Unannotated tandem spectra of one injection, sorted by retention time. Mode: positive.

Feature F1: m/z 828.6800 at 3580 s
184.0279 (1.000)
452.5391 (0.032)
454.4495 (0.018)
629.6027 (0.104)
643.6442 (0.024)
666.6750 (0.055)
687.6537 (0.947)
769.5355 (0.039)
810.7645 (0.113)
811.5258 (0.091)

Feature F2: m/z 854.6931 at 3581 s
183.9947 (0.790)
184.9208 (0.041)
655.5897 (0.024)
692.7436 (0.027)
712.6945 (0.032)
713.6649 (1.000)
794.6139 (0.067)
795.5971 (0.082)
796.6287 (0.133)
854.6962 (0.103)

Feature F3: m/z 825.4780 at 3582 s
184.0121 (0.054)
451.4692 (0.914)
644.7189 (0.038)
645.6595 (0.024)
684.6312 (0.035)
765.5865 (0.125)
766.6140 (0.081)
807.4312 (0.060)
808.4494 (1.000)
809.2636 (0.029)

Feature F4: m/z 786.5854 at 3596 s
184.0164 (0.974)
339.2794 (0.096)
364.2642 (0.065)
367.3150 (0.046)
392.2720 (1.000)
395.3504 (0.348)
420.3277 (0.186)
448.3513 (0.604)
474.3896 (0.115)
768.6594 (0.254)

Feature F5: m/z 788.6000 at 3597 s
184.0002 (1.000)
184.9869 (0.061)
392.2823 (0.065)
393.2582 (0.091)
394.2748 (0.045)
449.3403 (0.046)
450.3655 (0.036)
603.5254 (0.297)
647.6285 (0.405)
770.6627 (0.051)

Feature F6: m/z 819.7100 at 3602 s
183.9870 (1.000)
184.9902 (0.230)
185.9972 (0.072)
463.2367 (0.015)
634.6691 (0.015)
678.6583 (0.011)
760.5223 (0.018)
800.7285 (0.061)
801.7455 (0.104)

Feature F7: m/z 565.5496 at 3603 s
141.1067 (0.167)
155.1850 (0.220)
169.1298 (0.257)
183.1590 (0.265)
197.1304 (0.196)
239.1862 (0.167)
253.2219 (0.470)
291.2730 (0.310)
297.2740 (0.345)
309.2770 (1.000)

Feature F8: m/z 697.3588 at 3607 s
305.2868 (0.106)
311.3310 (0.037)
323.2696 (0.585)
340.0484 (0.137)
573.5655 (0.085)
599.4260 (0.049)
641.5290 (0.033)
678.7499 (0.331)
680.0348 (1.000)
680.8022 (0.035)

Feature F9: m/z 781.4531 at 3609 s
291.3192 (0.015)
339.9706 (0.138)
389.4045 (0.365)
407.4048 (1.000)
656.6685 (0.069)
657.6777 (0.048)
721.5325 (0.027)
722.5101 (0.015)
763.5985 (0.044)
764.4219 (0.242)

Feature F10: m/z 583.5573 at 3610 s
270.2766 (0.025)
298.3083 (1.000)
299.3116 (0.500)
311.2922 (0.798)
312.2954 (0.453)
316.3188 (0.037)
317.3221 (0.017)
339.3236 (0.012)

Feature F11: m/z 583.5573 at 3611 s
272.2614 (0.033)
298.2748 (1.000)
299.2673 (0.615)
311.2747 (0.913)
312.2574 (0.582)
313.3382 (0.029)
565.6063 (0.056)

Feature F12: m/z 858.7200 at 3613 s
184.0205 (1.000)
185.0102 (0.199)
282.9878 (0.198)
474.4827 (0.138)
599.4708 (0.109)
673.7069 (0.107)
717.7034 (0.590)
815.6226 (0.315)
816.7164 (0.115)
840.7606 (0.330)

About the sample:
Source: Homo sapiens
Mass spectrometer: LTQ Orbitrap Velos
Preparation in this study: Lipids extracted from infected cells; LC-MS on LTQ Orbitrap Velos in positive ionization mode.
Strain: 2B4
Dose: MOI 5
Treatment: mock infection
Time: 60 h post-infection
Method: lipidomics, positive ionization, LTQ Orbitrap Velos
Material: cells
Project: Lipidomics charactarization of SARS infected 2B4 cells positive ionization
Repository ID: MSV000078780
